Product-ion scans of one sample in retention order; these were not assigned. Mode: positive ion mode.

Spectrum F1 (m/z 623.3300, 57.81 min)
322.055 2
336.227 2
337.313 2
353.281 2
361.111 15
387.152 3
415.259 3
416.407 6
417.202 100
433.200 4
434.216 7
435.194 2
510.249 4
511.270 6
566.325 8
567.294 17
605.639 2
606.364 2

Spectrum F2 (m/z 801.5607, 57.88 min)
203.133 6
204.167 3
219.151 100
220.138 40
504.328 1
505.266 1
559.843 1
560.571 3
561.441 2
616.611 1
617.444 2
673.402 2
728.618 3
729.498 7
784.180 5
785.379 34
786.046 1

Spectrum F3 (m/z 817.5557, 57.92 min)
179.019 4
203.111 6
217.119 2
219.150 100
464.160 3
520.162 4
526.387 5
575.226 3
576.261 35
631.156 2
632.346 22
687.657 5
688.524 25
742.368 2
743.062 3
744.357 68
782.622 5
799.791 3

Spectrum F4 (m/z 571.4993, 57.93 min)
107.119 4
120.866 3
164.948 4
272.958 7
282.285 4
379.817 3
394.410 4
403.106 13
458.176 6
459.172 100
515.236 16

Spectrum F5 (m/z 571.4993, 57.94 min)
289.310 1
290.266 6
431.263 2
459.188 15
473.383 1
499.498 2
508.666 1
515.216 100
516.179 2
529.492 1
535.707 1
553.519 19
554.549 4
555.459 2
563.520 2

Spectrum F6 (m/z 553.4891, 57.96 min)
409.405 11
427.384 1
463.434 13
481.454 100
482.103 5
535.486 39
536.210 2

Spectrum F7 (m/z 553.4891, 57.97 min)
409.354 10
427.360 1
463.434 13
481.446 100
482.101 5
535.452 39
536.249 1

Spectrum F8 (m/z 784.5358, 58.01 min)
184.004 100
185.009 4
219.157 8
220.205 4
436.281 10
437.457 14
565.395 11
566.507 7
599.614 7
643.644 7
725.598 3
728.553 8
748.754 4
749.720 8
752.470 4
766.899 9
767.734 11
769.576 11

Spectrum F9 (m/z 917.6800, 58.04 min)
469.302 84
470.450 100
471.470 32
474.320 25
507.374 19
530.476 20
631.269 42
636.467 17
640.380 23
710.394 55
711.454 59
806.012 24
854.448 17
857.758 33
859.694 15
861.610 73
899.431 88
900.470 41

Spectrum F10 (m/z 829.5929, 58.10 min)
184.117 6
219.122 100
311.240 3
431.939 5
448.290 3
559.512 3
573.665 3
610.521 3
611.557 4
727.316 3
733.533 3
755.734 4
769.824 4
771.728 6
773.023 3
773.683 3
811.511 18
812.572 13

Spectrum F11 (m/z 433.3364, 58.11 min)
85.113 39
99.120 17
127.049 55
141.102 58
148.981 35
275.131 80
279.158 4
289.117 100
293.125 28
307.198 27
318.933 4
320.978 18
322.971 9
377.142 28
397.464 5
414.401 4
415.465 24
416.400 7

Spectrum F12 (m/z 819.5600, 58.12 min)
121.080 2
150.113 3
163.114 10
169.005 3
179.108 11
180.112 5
184.076 52
219.177 100
220.147 3
220.180 77
221.183 18
251.826 3
283.266 5
311.298 5
422.124 2
518.584 3
613.711 3
706.804 2

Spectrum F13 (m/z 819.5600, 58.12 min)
179.072 4
203.063 6
204.150 4
219.097 100
220.112 67
221.078 17
527.367 4
576.592 4
577.257 7
578.277 9
633.393 11
634.321 14
689.510 15
690.378 29
744.889 8
745.607 24
746.425 67
801.577 6

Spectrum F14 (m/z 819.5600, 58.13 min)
179.032 6
184.032 4
203.069 6
204.067 4
219.102 100
220.106 72
221.127 18
576.272 4
577.274 9
578.387 10
632.510 4
633.429 10
634.346 9
689.425 18
690.386 34
744.306 5
745.621 35
746.461 79

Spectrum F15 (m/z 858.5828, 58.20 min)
116.970 5
133.087 4
184.075 100
185.079 6
195.038 17
205.186 3
215.086 3
219.177 5
229.825 4
262.788 3
280.209 3
283.265 8
311.296 14
312.298 5
538.478 3
555.817 3
576.030 20
667.362 3

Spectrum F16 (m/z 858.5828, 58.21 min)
184.029 49
195.065 38
576.287 26
598.552 42
620.096 87
639.448 25
640.494 22
651.553 32
746.333 43
752.451 24
798.706 50
799.617 77
801.938 48
823.116 20
823.783 21
839.718 51
840.692 100
841.673 58

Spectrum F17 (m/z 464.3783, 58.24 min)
194.234 4
200.139 4
264.327 12
282.338 10
306.380 3
308.346 6
324.303 7
390.401 6
392.454 14
404.479 4
408.453 16
409.481 13
410.417 33
417.435 8
419.425 16
428.441 16
446.422 100
447.468 40

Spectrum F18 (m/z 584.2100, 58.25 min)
163.064 2
237.082 100
238.082 30
239.078 55
311.101 5
312.102 3
313.098 6
357.073 1

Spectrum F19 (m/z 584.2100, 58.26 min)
219.233 1
220.191 1
237.081 17
238.089 6
239.084 13
311.166 2
312.299 2
313.127 3
371.118 2
372.218 2
373.245 5
533.183 1
534.319 8
535.207 100
535.961 3
566.643 1

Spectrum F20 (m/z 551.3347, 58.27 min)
268.266 7
281.298 4
282.282 13
285.293 4
295.314 2
296.261 2
296.298 10
299.309 7
310.314 7
313.290 2
313.324 6
327.080 2
327.341 4
383.145 24
422.403 3
439.208 100
495.272 37
551.338 2

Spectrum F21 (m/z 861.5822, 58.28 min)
97.066 8
107.050 7
135.082 8
149.098 3
163.113 13
184.075 13
191.145 6
203.145 2
205.161 19
219.177 100
314.308 7
315.312 5
334.180 7
380.187 2
486.226 2
498.231 2
552.349 13
770.518 4

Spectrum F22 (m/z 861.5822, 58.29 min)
219.138 9
468.269 3
524.295 3
552.388 51
574.265 2
580.453 3
592.350 2
620.328 24
648.377 2
676.292 21
742.470 2
770.546 100
788.488 5
798.068 3
798.685 6
826.595 3
843.864 4
844.647 7

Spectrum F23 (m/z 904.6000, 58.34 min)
283.209 46
309.255 17
423.377 13
488.520 13
505.592 18
603.600 34
604.760 59
605.566 100
631.828 14
661.643 34
673.369 13
698.325 33
711.411 13
800.668 21
845.583 13
848.507 21
886.752 35
887.780 69

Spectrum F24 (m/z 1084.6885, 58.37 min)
309.235 29
311.356 21
440.334 16
563.568 15
590.635 17
627.585 29
672.905 28
698.487 17
802.137 15
840.814 16
1011.570 48
1012.600 17
1027.607 16
1028.713 69
1049.823 37
1066.018 15
1066.804 36
1067.847 100

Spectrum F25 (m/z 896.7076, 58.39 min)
283.160 31
311.301 50
327.295 19
510.455 30
571.858 20
588.569 18
599.736 17
637.731 22
678.357 53
690.744 17
708.735 19
734.638 29
798.548 22
819.617 30
860.940 18
861.850 24
878.750 100
879.934 88

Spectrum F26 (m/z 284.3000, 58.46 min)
95.129 4
126.084 3
150.109 6
157.172 5
158.159 5
171.193 4
172.189 4
213.265 5
214.252 8
224.214 7
228.255 8
241.190 5
242.303 4
248.299 28
249.295 59
256.298 6
266.287 61
267.282 100

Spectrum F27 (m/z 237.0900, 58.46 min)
116.969 74
134.980 12
152.991 4
159.017 1
177.028 1
195.038 100

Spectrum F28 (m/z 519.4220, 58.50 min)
151.181 3
181.188 4
254.253 5
255.242 6
281.235 20
309.283 5
447.506 20
463.386 12
465.547 7
473.439 4
475.654 7
477.353 6
483.535 9
491.561 6
500.659 12
501.477 100
502.438 17
503.496 4

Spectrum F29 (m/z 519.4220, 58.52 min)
253.220 8
254.297 8
255.191 5
281.277 18
309.255 8
446.474 5
447.461 16
459.563 4
463.449 12
465.474 8
475.462 5
476.329 5
477.342 6
483.514 8
491.679 4
500.498 8
501.501 100
502.483 20

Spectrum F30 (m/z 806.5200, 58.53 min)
184.035 15
219.248 1
241.135 8
370.188 54
371.189 2
535.670 3
549.599 1
588.387 100
589.399 7
665.696 2
746.623 1
747.619 2
757.404 2
788.004 2
788.692 2
789.685 1

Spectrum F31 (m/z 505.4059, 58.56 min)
135.053 30
137.160 15
221.197 13
223.247 12
267.273 20
349.336 12
389.377 13
417.876 18
424.509 30
433.503 33
434.355 12
441.461 12
451.423 21
461.433 20
469.362 23
474.388 35
477.656 51
488.461 100

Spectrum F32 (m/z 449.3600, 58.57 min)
85.100 32
100.095 12
141.065 71
142.097 55
143.132 14
148.968 9
150.092 4
168.104 2
288.071 3
289.148 37
290.122 89
291.104 100
307.350 11
308.237 19
309.225 27
430.735 3
431.515 34
432.482 2

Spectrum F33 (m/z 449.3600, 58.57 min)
85.121 32
141.097 61
142.071 58
143.165 14
149.069 8
150.006 3
151.125 3
281.128 2
287.834 4
289.120 42
290.146 89
291.144 100
307.210 9
308.171 23
309.141 27
430.479 5
431.530 21
432.406 4

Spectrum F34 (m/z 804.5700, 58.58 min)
99.918 4
133.087 20
141.972 4
142.125 7
184.075 100
210.190 5
219.177 23
220.180 23
221.184 10
237.082 12
283.267 47
284.269 8
290.093 4
311.298 52
312.301 10
468.307 4
572.770 4
753.831 4

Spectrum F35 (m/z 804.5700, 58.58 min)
184.031 9
203.181 5
204.164 5
219.172 95
220.152 100
221.172 41
222.221 9
283.335 11
311.326 15
390.350 4
619.527 4
730.721 9
731.479 15
745.582 8
755.235 5
786.027 6
787.056 35
787.731 50

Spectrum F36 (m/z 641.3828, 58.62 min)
194.948 59
227.015 7
267.260 25
283.204 12
339.878 24
435.346 10
452.462 8
479.550 8
480.351 7
536.610 14
564.585 16
577.590 7
585.340 23
605.731 7
622.725 19
623.580 66
624.434 100
625.269 7

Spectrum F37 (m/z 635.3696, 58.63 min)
161.055 4
187.043 4
207.090 2
225.051 16
243.089 11
253.088 22
281.098 4
299.289 2
309.245 4
337.210 16
365.265 5
429.249 100
430.230 4
579.335 23
580.289 2
616.604 4
617.575 7
618.629 2

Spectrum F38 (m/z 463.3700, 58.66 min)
85.097 14
99.121 14
141.094 23
155.129 13
156.183 10
290.194 19
291.137 19
304.212 12
305.267 24
308.237 14
309.184 15
322.275 13
323.245 12
333.233 9
351.203 31
407.466 9
445.452 100
446.235 16

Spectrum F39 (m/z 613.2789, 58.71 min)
165.179 1
221.268 2
239.252 36
327.386 1
340.046 19
356.287 2
357.141 3
358.222 3
499.370 2
500.370 6
501.288 6
555.371 7
556.380 73
557.390 62
593.926 1
595.009 8
596.224 100

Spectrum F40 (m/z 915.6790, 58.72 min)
309.364 4
369.208 11
423.362 4
433.483 5
469.315 100
483.315 4
529.393 4
639.356 11
709.538 9
813.897 4
817.912 3
833.782 4
856.805 3
857.707 3
859.479 17
883.356 4
897.652 14
915.693 30

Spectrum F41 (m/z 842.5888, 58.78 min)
184.163 11
480.181 6
518.835 7
579.427 9
625.606 11
633.619 7
657.839 13
735.605 7
765.800 7
782.719 11
785.801 11
787.344 100
801.214 7
807.745 27
823.846 17
824.483 27
825.206 15
825.913 8

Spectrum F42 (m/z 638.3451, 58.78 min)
99.073 4
101.101 3
118.897 4
186.013 4
323.225 4
337.030 5
363.877 4
382.418 5
393.094 9
394.095 7
407.464 5
525.186 7
526.190 30
529.830 4
529.882 3
581.251 15
582.253 100

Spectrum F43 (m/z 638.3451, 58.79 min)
225.034 1
243.174 2
353.356 1
429.325 2
430.323 10
431.233 8
433.272 1
526.326 5
565.850 1
578.585 1
580.506 4
581.324 15
582.306 100
583.297 3
619.704 3
620.801 12
621.425 72
630.169 2

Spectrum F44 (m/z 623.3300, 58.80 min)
331.196 1
353.322 2
361.102 17
387.169 2
417.142 100
417.789 5
433.201 2
434.210 3
510.226 2
511.245 3
566.342 7
567.292 10

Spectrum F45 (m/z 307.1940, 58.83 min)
85.091 16
99.133 7
141.081 17
148.968 100
166.988 25
251.038 3
288.050 1
289.127 23

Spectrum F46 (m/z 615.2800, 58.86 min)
239.282 18
240.193 9
328.368 3
340.150 4
341.102 4
342.101 13
405.125 18
557.562 2
558.526 5
559.458 10
569.527 15
570.347 91
579.672 3
580.394 3
596.250 5
597.731 48
598.346 100
607.534 3

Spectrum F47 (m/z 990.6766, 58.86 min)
205.124 5
219.177 48
320.799 3
323.152 12
361.073 3
471.206 100
527.269 47
563.234 31
583.333 64
616.332 3
619.236 3
619.311 7
637.285 5
639.396 19
675.360 8
695.456 18
706.392 3
731.431 9

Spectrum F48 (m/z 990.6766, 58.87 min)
471.234 32
527.306 18
563.289 5
583.373 25
619.399 4
635.757 5
637.213 100
639.514 4
675.465 6
691.750 2
693.241 76
694.091 4
695.500 5
731.581 6
748.179 4
749.296 32
805.031 3
805.666 4

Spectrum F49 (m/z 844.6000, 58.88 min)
133.088 8
163.113 7
184.075 98
185.078 9
219.177 37
222.152 35
252.272 8
264.272 100
282.284 13
283.266 33
309.282 11
311.297 31
312.305 8
408.216 19
732.282 16
732.402 17
770.514 8
788.345 32

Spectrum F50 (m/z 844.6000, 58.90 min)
182.123 9
264.194 29
283.215 13
312.341 9
502.369 27
520.570 27
592.053 9
620.400 18
626.519 18
732.517 36
787.620 20
788.426 100
789.489 10
809.192 12
809.848 10
825.926 16
826.740 39
827.673 19

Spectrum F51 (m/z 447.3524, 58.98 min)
85.101 24
99.120 17
141.110 62
149.018 10
167.093 1
287.260 1
289.088 100
289.730 2
307.194 24
429.523 1

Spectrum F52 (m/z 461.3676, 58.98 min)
83.092 10
99.098 48
113.131 2
140.025 3
141.145 100
142.022 1
149.022 12
155.114 56
156.179 1
165.197 1
167.007 4
289.100 95
289.721 4
301.174 2
303.124 86
307.225 56
321.198 56
404.212 1

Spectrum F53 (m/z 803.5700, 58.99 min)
131.917 5
150.108 5
184.076 18
219.177 100
220.180 81
221.183 15
223.061 5
243.294 6
259.174 5
317.342 5
344.888 5
541.316 5
546.239 5
576.684 5
584.404 5
728.735 5

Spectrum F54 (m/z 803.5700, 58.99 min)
184.061 2
203.101 7
204.153 4
219.111 100
220.113 73
221.102 23
503.983 2
505.324 2
506.269 3
561.442 2
562.282 4
674.415 2
728.850 2
729.521 4
730.402 13
784.589 4
785.844 16
786.518 39

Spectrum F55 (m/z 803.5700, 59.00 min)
203.073 7
204.163 6
205.110 2
219.118 100
220.115 80
221.087 18
505.229 3
506.170 2
560.603 2
561.354 2
562.308 2
617.453 2
674.399 3
728.677 2
729.423 5
730.459 18
784.868 6
786.372 49

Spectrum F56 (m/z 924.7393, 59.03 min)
203.077 4
242.277 4
386.180 5
413.159 3
488.374 40
489.252 5
559.535 10
573.420 6
639.636 8
706.471 100
707.627 30
793.601 5
822.697 8
827.530 5
867.898 8
878.787 11
883.615 6
890.033 3

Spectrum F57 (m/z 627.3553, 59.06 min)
201.113 3
203.195 5
264.273 4
265.190 6
269.243 7
271.232 4
341.306 100
342.362 6
343.316 3
345.352 15
420.234 3
421.276 3
515.319 5
553.469 3
571.476 14
608.695 7
609.638 16
610.648 12

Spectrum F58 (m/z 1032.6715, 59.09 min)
422.471 36
448.873 31
472.140 27
535.684 38
600.731 52
611.709 38
616.473 47
657.823 26
674.554 49
733.762 38
745.845 27
761.841 50
792.929 31
933.719 27
971.806 100
973.614 34
1015.235 62
1016.165 38

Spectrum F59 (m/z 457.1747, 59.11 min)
325.079 2
345.048 34
401.111 100
457.175 98

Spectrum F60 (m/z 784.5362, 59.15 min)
184.055 100
185.045 3
260.179 2
283.342 2
436.494 3
520.620 2
565.507 3
566.453 3
599.640 18
643.829 4
724.617 3
725.605 5
728.657 6
749.688 2
765.813 3
766.684 8
767.659 10
769.762 2

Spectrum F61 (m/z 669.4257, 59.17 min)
277.199 8
283.231 9
295.298 48
297.323 6
311.323 18
339.990 23
403.155 6
417.182 7
609.562 6
611.429 27
613.497 11
623.454 9
624.484 30
633.586 6
640.388 7
650.217 8
651.658 49
652.476 100

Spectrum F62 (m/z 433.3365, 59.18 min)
85.111 48
99.107 17
127.111 70
141.104 87
148.999 27
205.068 8
223.259 5
275.174 94
289.196 100
293.159 33
307.174 30
320.971 16
322.932 6
348.420 4
377.092 19
397.456 3
415.495 34
416.457 7

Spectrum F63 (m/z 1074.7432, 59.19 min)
464.295 45
498.528 35
559.724 25
608.580 24
687.624 27
745.904 34
793.636 28
853.468 64
857.824 23
874.452 39
902.553 38
914.980 28
932.688 27
1038.765 61
1048.989 28
1057.162 100
1057.909 30
1058.744 36

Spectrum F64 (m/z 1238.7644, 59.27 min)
823.492 48
830.779 61
852.649 86
870.141 86
927.491 47
940.718 52
954.120 51
979.842 53
981.071 64
1069.675 57
1107.042 81
1118.728 75
1128.473 88
1154.032 48
1167.184 45
1182.922 100
1218.841 71
1222.241 92

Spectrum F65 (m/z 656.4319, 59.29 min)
237.082 3
387.119 1
443.182 19
499.246 100
555.308 17
611.370 1

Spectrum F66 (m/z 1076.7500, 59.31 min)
438.312 14
644.645 20
651.613 100
660.536 15
663.593 13
686.623 14
690.875 18
747.541 12
812.906 13
845.905 13
857.634 13
891.387 13
905.151 13
1022.851 18
1029.901 21
1041.779 22
1058.946 76
1059.603 17

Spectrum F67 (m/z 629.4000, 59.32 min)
271.234 8
339.393 9
341.342 79
342.405 46
343.319 14
345.302 15
346.272 9
377.261 51
390.476 16
395.353 13
500.438 13
570.434 24
571.449 11
573.379 27
594.669 24
610.718 20
611.600 100
612.568 100

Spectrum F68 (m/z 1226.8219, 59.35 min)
687.327 34
743.427 54
799.449 40
837.457 29
839.593 28
841.684 30
895.760 21
897.757 60
985.496 19
1005.609 46
1023.662 19
1041.723 42
1061.646 64
1079.868 26
1117.789 100
1163.784 54
1173.858 37
1191.789 19

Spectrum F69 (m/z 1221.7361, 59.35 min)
154.027 1
205.010 2
230.947 1
306.326 1
406.487 1
443.185 5
499.245 100
553.726 2
555.308 62
598.226 1
611.372 16
721.117 1
772.559 2
809.976 1
1009.541 2
1048.550 2
1101.653 1
1168.237 1

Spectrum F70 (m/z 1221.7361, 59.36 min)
387.179 1
443.311 3
499.264 31
555.343 29
611.388 100
612.341 3

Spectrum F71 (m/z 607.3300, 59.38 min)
223.035 8
241.057 14
242.041 9
271.180 9
272.237 15
273.220 12
279.120 33
280.081 38
281.070 11
297.104 13
298.099 14
335.190 22
336.174 37
337.209 28
494.223 29
495.247 25
550.326 33
551.314 100

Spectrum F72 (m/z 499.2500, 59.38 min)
367.151 4
387.120 22
388.123 3
443.183 79
444.186 14
499.246 100

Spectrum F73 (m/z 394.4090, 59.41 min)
177.208 3
184.139 4
191.197 3
198.180 7
212.165 9
226.185 9
240.218 10
254.255 11
268.262 12
275.297 3
282.291 12
296.290 13
310.292 13
324.347 10
338.237 9
359.404 50
376.392 8
377.409 100

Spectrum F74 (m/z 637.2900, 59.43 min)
196.959 2
257.093 4
279.156 3
311.116 2
313.042 5
337.066 3
367.245 2
369.140 15
371.045 5
393.080 8
431.274 2
449.150 86
450.104 6
469.080 3
525.214 12
565.587 2
581.288 100
619.564 3

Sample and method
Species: Mus musculus
Instrument: LTQ Orbitrap Velos
Preparation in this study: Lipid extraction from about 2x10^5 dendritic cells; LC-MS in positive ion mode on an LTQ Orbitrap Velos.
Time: 24 h
Method: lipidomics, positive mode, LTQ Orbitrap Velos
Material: dendritic cells
Treatment: mock inoculum
Dataset: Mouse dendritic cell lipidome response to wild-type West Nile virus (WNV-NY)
